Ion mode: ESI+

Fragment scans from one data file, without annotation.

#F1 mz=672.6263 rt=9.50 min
672.626; 100
640.526; 14

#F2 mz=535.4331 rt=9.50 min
535.433; 100

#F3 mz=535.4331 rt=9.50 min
535.433; 100
59.493; 5

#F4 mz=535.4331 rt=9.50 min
535.433; 100
59.493; 5

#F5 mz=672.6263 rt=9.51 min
672.626; 100
74.737; 5

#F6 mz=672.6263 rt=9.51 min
672.626; 100
74.737; 5

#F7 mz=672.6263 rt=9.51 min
672.626; 100
74.737; 5

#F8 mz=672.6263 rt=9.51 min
672.626; 100

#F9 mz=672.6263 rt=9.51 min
672.626; 100

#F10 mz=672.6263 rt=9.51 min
672.626; 100

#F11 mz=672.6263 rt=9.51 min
672.626; 100
74.737; 5

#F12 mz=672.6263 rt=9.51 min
672.627; 100
74.737; 5

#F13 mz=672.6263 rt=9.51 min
672.626; 100
74.737; 5

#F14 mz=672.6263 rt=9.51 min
672.626; 100
74.737; 5

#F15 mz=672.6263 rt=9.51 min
672.627; 100
74.737; 5

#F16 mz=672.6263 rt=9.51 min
672.626; 100

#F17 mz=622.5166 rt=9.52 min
622.517; 100

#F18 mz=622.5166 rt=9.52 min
622.517; 100
69.169; 5

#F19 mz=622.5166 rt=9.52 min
622.517; 100
69.169; 5

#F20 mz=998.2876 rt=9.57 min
998.288; 100

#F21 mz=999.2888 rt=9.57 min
998.288; 100
999.289; 95

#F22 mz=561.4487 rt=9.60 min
561.449; 100
62.384; 5

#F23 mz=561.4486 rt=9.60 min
561.448; 100
62.384; 5

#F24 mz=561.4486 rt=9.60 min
561.449; 100
62.384; 5

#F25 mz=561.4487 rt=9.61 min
561.449; 100

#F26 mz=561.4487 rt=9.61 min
561.449; 100
62.384; 5

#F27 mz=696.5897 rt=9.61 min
696.590; 100

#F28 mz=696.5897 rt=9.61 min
696.590; 100
678.579; 7
77.400; 5

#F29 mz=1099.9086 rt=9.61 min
1099.909; 100

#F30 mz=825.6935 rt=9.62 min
825.694; 100
91.745; 5
